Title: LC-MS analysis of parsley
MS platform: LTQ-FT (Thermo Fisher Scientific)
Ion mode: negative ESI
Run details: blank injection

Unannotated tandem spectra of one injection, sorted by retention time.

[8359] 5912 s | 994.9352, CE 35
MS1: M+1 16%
strong (>30%): 977.4906 930.9331
medium (5-30%): 974.8649 955.2063 950.4543 907.7306 788.6444 766.1532 707.4128 672.1362 664.5135 659.9983 587.8152
weak (<5%): 961.6655 817.1635 811.1830 802.9037 313.3000

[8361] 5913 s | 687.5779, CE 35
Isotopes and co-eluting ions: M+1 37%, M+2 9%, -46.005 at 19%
strong (>30%): 642.8087 642.0793
medium (5-30%): 670.2468
weak (<5%): 672.7674 671.7225 644.7328 633.7986 631.4188 630.2386 628.6745 620.1485 607.8616 606.6204 591.8522 581.0665 573.6337 561.3547 293.1003

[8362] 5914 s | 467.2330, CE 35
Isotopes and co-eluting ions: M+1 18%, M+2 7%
strong (>30%): 449.2858
medium (5-30%): 450.2837 423.4264
weak (<5%): 451.4334 422.2826 421.1512 405.4868

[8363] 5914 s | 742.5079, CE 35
strong (>30%): 412.2708
medium (5-30%): 724.3876 697.6099
weak (<5%): 725.4031 723.3904 702.9938 698.6522 695.4882 682.6054 668.3665 506.3892 442.9083 410.3948 406.2445 388.3140 353.9134 343.1941 254.9211

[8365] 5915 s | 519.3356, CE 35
strong (>30%): 503.3796 502.4189 501.3978 475.3852
medium (5-30%): 504.3787 476.4359 265.0095
weak (<5%): 499.7160 477.3456 473.2662 465.2753 463.4219 457.3932 355.3238 265.9930 249.2944

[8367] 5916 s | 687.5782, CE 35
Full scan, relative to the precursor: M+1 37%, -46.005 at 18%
strong (>30%): 642.5472
weak (<5%): 672.1660 670.7927 670.0580 669.1940 656.8469 654.7999 643.6849 628.6601 627.9347 619.9817 613.9629 596.4041 489.3524 484.6623 387.1140 372.0693 282.1421

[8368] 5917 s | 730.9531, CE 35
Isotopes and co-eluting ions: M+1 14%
strong (>30%): 713.2648 712.4747 711.1266 684.3267 381.0495 331.1028
medium (5-30%): 713.9080 671.5601 670.1865 619.9836 598.4583 526.2053 513.3167 479.3088 468.1828 431.9687 431.0555 281.1408

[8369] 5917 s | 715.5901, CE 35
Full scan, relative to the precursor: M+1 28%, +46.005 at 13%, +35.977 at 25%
strong (>30%): 699.7228 461.4143
weak (<5%): 697.3862 671.4197 669.7214 655.2070 629.1227 479.4170 384.9772 255.1998

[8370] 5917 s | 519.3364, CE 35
strong (>30%): 503.3727 502.4419 501.3381 475.3801
medium (5-30%): 504.5070 476.3775 463.3392 265.0315
weak (<5%): 499.1663 492.2370 477.3654 473.2827 465.1809 389.3323 266.1498 263.0821 249.0550 237.1670

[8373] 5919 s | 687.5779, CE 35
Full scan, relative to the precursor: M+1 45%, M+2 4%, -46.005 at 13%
strong (>30%): 642.6221
medium (5-30%): 670.7806
weak (<5%): 673.0181 671.9477 669.8558 669.1234 644.8369 643.9290 641.5259 628.3023 625.6375 555.4399 530.9438 499.4090 461.3176 407.1652 388.2371 355.1838

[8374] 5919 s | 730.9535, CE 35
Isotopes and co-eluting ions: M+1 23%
strong (>30%): 713.3802 712.5565 685.4818 684.4439 670.2587 469.1426 419.1797 280.8508
medium (5-30%): 714.5532 692.5417 686.6005 671.7529 432.0349 381.2140 318.9932 309.2273 269.1821 219.1278

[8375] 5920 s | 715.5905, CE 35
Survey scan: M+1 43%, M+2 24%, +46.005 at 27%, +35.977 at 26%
strong (>30%): 699.6208 461.4056
weak (<5%): 697.4490 695.4728 669.2928 655.0911 573.3196 465.2528

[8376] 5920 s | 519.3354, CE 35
strong (>30%): 503.3556 502.4363 501.4375 475.3849
medium (5-30%): 504.3642 476.3702 264.9742
weak (<5%): 497.0688 477.4464 473.3843 462.3068 451.2748 431.3821 371.4444 266.1148 249.1876 222.9971

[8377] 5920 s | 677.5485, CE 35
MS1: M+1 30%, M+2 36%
strong (>30%): 661.5521 660.5837 633.2453 619.4793
medium (5-30%): 659.2420 643.5878 642.9584 635.5294 634.5821 617.8548 616.8887 605.4839 591.5621 589.5190 565.5538 563.5977 559.5453 465.4222

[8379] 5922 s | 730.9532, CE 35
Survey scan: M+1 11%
strong (>30%): 713.2672 712.3741 710.8843 684.3288 531.0250 381.0323 280.8916
medium (5-30%): 715.4122 695.3425 693.9715 687.6547 686.5909 685.0894 662.7812 614.9714 599.4182 419.0448 331.1426

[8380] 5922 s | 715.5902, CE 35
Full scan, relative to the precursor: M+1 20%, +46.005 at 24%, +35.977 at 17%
strong (>30%): 699.5877 461.3693
weak (<5%): 698.0312 697.3806 683.4260 671.7405 669.3917 465.0253

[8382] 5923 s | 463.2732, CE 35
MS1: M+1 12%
strong (>30%): 448.3507 447.3163 445.3719
medium (5-30%): 446.5229 444.3415 419.3874 209.0733
weak (<5%): 457.3142 431.8766 417.2677 405.2285 403.4224 401.4478 391.1385 389.2857 371.4065 361.2761 211.2056

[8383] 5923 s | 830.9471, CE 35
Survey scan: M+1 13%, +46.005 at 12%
strong (>30%): 815.5535 786.3373 784.3831 776.6053 769.6934 714.3418 581.1945 577.4380
medium (5-30%): 813.8516 791.1230 757.4276 686.3342 661.7275 631.0298 625.2206 565.4570 381.1288 243.1748

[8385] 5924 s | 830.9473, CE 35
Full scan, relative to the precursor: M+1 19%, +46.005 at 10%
strong (>30%): 815.5549 813.7825 812.0511 811.2950 787.4780 784.2492 776.8152 770.6904 768.6600 764.8591 762.6464 746.6634 653.0541 627.2596 591.9672 577.4925 569.0711 531.1414

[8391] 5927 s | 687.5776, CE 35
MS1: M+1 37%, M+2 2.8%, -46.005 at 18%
strong (>30%): 641.6262
weak (<5%): 671.9952 670.8891 669.2921 666.9620 651.4960 643.6566 627.6559 626.2055 622.5771 513.3354 281.2944

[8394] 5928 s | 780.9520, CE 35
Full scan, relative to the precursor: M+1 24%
strong (>30%): 762.6589
medium (5-30%): 763.8001 761.9597 737.7725 736.4798 721.9245 719.3641 480.7080 281.0008
weak (<5%): 713.0620 708.8117 651.5590 627.4653 583.8717 552.5392 505.2084 494.1903 380.9526

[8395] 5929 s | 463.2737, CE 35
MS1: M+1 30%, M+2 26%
strong (>30%): 447.3631 445.2759
medium (5-30%): 448.3529 446.3448 419.4144 208.9973
weak (<5%): 443.1406 435.4774 405.4850 403.3825 363.0003 209.9431

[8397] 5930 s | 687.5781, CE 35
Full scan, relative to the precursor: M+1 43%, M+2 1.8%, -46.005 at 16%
strong (>30%): 641.6879
medium (5-30%): 669.6232
weak (<5%): 671.2471 668.5729 643.6736 625.5750 603.6210 461.5466 313.2885

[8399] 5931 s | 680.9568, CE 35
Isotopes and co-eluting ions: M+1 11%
strong (>30%): 663.5072 662.4855
medium (5-30%): 660.8039 646.5241 634.2253 620.7505 618.8855 617.3788 609.6840 577.9189 574.6158 508.8381 481.2287 430.9559 380.9874 368.9755 318.8280 295.2040

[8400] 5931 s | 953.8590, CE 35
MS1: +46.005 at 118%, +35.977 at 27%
strong (>30%): 937.7724 699.5773
weak (<5%): 953.8621 946.6072 935.2556 886.3091 868.2621 700.2731 595.5374

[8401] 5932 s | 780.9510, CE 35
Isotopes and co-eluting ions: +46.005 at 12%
strong (>30%): 762.6024
medium (5-30%): 763.7162 736.8237 706.1093
weak (<5%): 760.9976 734.2264 728.4868 719.9375 718.4309 690.3220 687.5726 639.4163 634.7971 585.2163 419.0494 380.9305 318.9144 280.9273

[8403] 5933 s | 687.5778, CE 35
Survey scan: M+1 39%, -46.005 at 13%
strong (>30%): 641.6711
weak (<5%): 671.6654 670.8224 669.3054 668.4826 643.8770 643.1533 627.5115 619.3115 431.1859 367.4451 281.2270

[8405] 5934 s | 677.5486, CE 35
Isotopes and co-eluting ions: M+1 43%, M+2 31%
strong (>30%): 659.4744 633.6124
medium (5-30%): 657.1378 645.5988 641.5555 640.6534 638.0594 634.4005 632.6930 619.4777 617.4921 615.5325 614.7296 605.5751 589.2859 563.5845 557.6210 493.0956

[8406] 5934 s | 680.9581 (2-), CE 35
strong (>30%): 663.6102 662.6022 634.5447 621.5161 620.5977
medium (5-30%): 644.6796 643.9363 637.5760 577.9235 544.1723 537.4866 536.4477 480.8858 461.3170 431.0961 331.1744 281.0054 279.2477

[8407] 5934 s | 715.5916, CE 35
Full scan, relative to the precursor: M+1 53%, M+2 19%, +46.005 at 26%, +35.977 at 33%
strong (>30%): 700.6526 699.8093 462.3768
medium (5-30%): 461.3413
weak (<5%): 715.5883 698.4958 695.0009 687.7562 685.7703 684.6141 672.7556 670.3140 656.4527 648.2004 609.2628 424.3047
